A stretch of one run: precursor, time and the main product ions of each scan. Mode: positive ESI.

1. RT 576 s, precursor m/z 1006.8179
[m/z:1006.8192 rel:10000; m/z:788.6117 rel:8667; m/z:783.6093 rel:3140; m/z:184.0727 rel:2030; m/z:721.4888 rel:1272; m/z:478.3877 rel:481; m/z:788.4936 rel:327]

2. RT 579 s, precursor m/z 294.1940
[m/z:161.0940 rel:10000; m/z:203.1075 rel:3865; m/z:165.0687 rel:1549; m/z:277.2299 rel:1505; m/z:59.0509 rel:1389; m/z:115.0749 rel:1293; m/z:87.0462 rel:1266; m/z:277.1817 rel:1003; m/z:221.1097 rel:896; m/z:57.0726 rel:683; m/z:121.0655 rel:663; m/z:59.0650 rel:463; m/z:157.0474 rel:378]

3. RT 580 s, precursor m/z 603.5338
[m/z:301.1399 rel:10000; m/z:603.5331 rel:7803; m/z:383.3295 rel:3691; m/z:492.4016 rel:1918; m/z:324.3267 rel:447; m/z:475.2954 rel:357; m/z:324.2303 rel:295; m/z:265.2545 rel:281; m/z:383.2577 rel:247; m/z:363.1692 rel:240; m/z:383.1571 rel:234; m/z:391.2885 rel:224]

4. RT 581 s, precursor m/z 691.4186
[m/z:413.2655 rel:10000; m/z:301.1389 rel:5596; m/z:603.5322 rel:4473; m/z:691.4160 rel:2812; m/z:627.5364 rel:1910; m/z:663.4541 rel:1410; m/z:383.3277 rel:1268; m/z:492.4060 rel:919; m/z:607.3916 rel:613; m/z:551.3255 rel:556; m/z:495.2767 rel:419; m/z:663.6457 rel:417; m/z:495.2521 rel:374; m/z:645.6423 rel:242; m/z:603.6247 rel:237; m/z:663.4970 rel:225; m/z:341.3059 rel:220]

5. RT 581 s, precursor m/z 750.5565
[m/z:413.2671 rel:10000; m/z:301.1402 rel:4673; m/z:750.5554 rel:4275; m/z:603.5334 rel:2800; m/z:691.4155 rel:2206; m/z:663.4487 rel:1003; m/z:627.5308 rel:956; m/z:383.3273 rel:677; m/z:88.1130 rel:631; m/z:492.4058 rel:393; m/z:691.6222 rel:249; m/z:551.3413 rel:245; m/z:607.4006 rel:229; m/z:495.2575 rel:225; m/z:691.4880 rel:207]

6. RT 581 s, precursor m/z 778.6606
[m/z:413.2649 rel:10000; m/z:778.6583 rel:9409; m/z:750.5549 rel:8374; m/z:301.1395 rel:4707; m/z:743.6180 rel:4033; m/z:603.5370 rel:2527; m/z:691.4109 rel:2317; m/z:761.6308 rel:1553; m/z:491.3408 rel:1207; m/z:663.4539 rel:1201; m/z:627.5341 rel:1022; m/z:607.3942 rel:628; m/z:507.4497 rel:594; m/z:733.7211 rel:558; m/z:271.0449 rel:546; m/z:239.0570 rel:518; m/z:507.4314 rel:505; m/z:255.0533 rel:440; m/z:551.3373 rel:440; m/z:383.3225 rel:427; m/z:521.4579 rel:396; m/z:750.7289 rel:392; m/z:492.4032 rel:389; m/z:731.6044 rel:371; m/z:691.5032 rel:370; m/z:507.3345 rel:369; m/z:731.5673 rel:347; m/z:760.6290 rel:336]

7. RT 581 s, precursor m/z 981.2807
[m/z:945.6932 rel:10000; m/z:778.6728 rel:5122; m/z:743.6153 rel:3665; m/z:750.5521 rel:3318; m/z:413.2646 rel:3232; m/z:981.2714 rel:1542; m/z:603.5314 rel:1204; m/z:761.6270 rel:1168; m/z:507.4434 rel:978; m/z:491.3346 rel:973; m/z:691.4169 rel:940; m/z:663.4502 rel:733; m/z:301.1362 rel:725; m/z:945.8038 rel:689; m/z:535.4633 rel:511; m/z:479.3083 rel:499; m/z:761.6611 rel:441; m/z:750.5135 rel:410; m/z:663.6408 rel:406; m/z:271.0512 rel:399; m/z:607.3945 rel:388; m/z:778.7620 rel:333; m/z:750.7546 rel:312; m/z:691.5885 rel:300; m/z:778.5959 rel:273; m/z:289.0656 rel:270; m/z:945.9598 rel:267; m/z:383.3279 rel:255]

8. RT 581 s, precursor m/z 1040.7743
[m/z:945.6895 rel:10000; m/z:1040.7595 rel:4385; m/z:778.6745 rel:4329; m/z:750.5551 rel:3855; m/z:743.6187 rel:3845; m/z:981.2819 rel:3694; m/z:413.2677 rel:3015; m/z:691.4256 rel:1305; m/z:603.5341 rel:1144; m/z:981.7789 rel:1073; m/z:301.1421 rel:923; m/z:761.6259 rel:893; m/z:981.6235 rel:807; m/z:491.3394 rel:766; m/z:507.4350 rel:625; m/z:945.7762 rel:616; m/z:981.8098 rel:542; m/z:981.7288 rel:476; m/z:271.0438 rel:457; m/z:778.5950 rel:430; m/z:778.7859 rel:430; m/z:945.8932 rel:427; m/z:535.4940 rel:410; m/z:981.5685 rel:407; m/z:981.8498 rel:386; m/z:695.5007 rel:383; m/z:627.5760 rel:348; m/z:778.5239 rel:344]

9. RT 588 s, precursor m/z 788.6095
[m/z:788.6147 rel:10000; m/z:766.6935 rel:3672; m/z:184.0726 rel:2156; m/z:766.5384 rel:1837; m/z:521.4534 rel:894; m/z:766.7682 rel:772; m/z:495.4400 rel:770; m/z:493.4251 rel:513; m/z:523.4726 rel:449; m/z:549.4866 rel:369; m/z:651.5377 rel:298; m/z:467.4055 rel:266; m/z:748.7417 rel:205; m/z:625.5142 rel:169; m/z:749.4955 rel:147; m/z:509.4580 rel:134; m/z:577.5197 rel:121; m/z:603.5379 rel:121; m/z:507.4482 rel:113; m/z:748.7760 rel:104; m/z:551.5007 rel:98; m/z:581.5386 rel:77]

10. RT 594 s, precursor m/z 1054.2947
[m/z:1054.2961 rel:10000; m/z:918.7535 rel:8506; m/z:823.6761 rel:2406; m/z:355.0692 rel:1151; m/z:573.4859 rel:1100; m/z:818.7237 rel:969; m/z:429.0886 rel:712; m/z:503.1059 rel:570; m/z:299.0631 rel:539; m/z:623.5070 rel:362; m/z:239.0932 rel:354; m/z:645.4920 rel:312; m/z:597.4879 rel:249; m/z:901.7213 rel:241; m/z:599.5096 rel:229; m/z:918.9043 rel:201; m/z:1037.2687 rel:177]

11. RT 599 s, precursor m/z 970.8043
[m/z:901.7212 rel:10000; m/z:625.5142 rel:2235; m/z:624.4997 rel:1047; m/z:870.7516 rel:657; m/z:623.5026 rel:648; m/z:901.6276 rel:574; m/z:953.7548 rel:517; m/z:697.5135 rel:391; m/z:863.5538 rel:229; m/z:621.4860 rel:204]

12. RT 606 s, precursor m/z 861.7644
[m/z:846.7551 rel:10000; m/z:575.5020 rel:5239; m/z:573.4862 rel:3071; m/z:549.4868 rel:2815; m/z:547.4661 rel:2252; m/z:861.7646 rel:1481; m/z:601.5156 rel:817; m/z:829.7244 rel:571]

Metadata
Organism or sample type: Mus musculus
Sample: genotype: Abca1/Abcg1 double knockout, rod specific; material: retinal tissue; time: 1 year old
Study: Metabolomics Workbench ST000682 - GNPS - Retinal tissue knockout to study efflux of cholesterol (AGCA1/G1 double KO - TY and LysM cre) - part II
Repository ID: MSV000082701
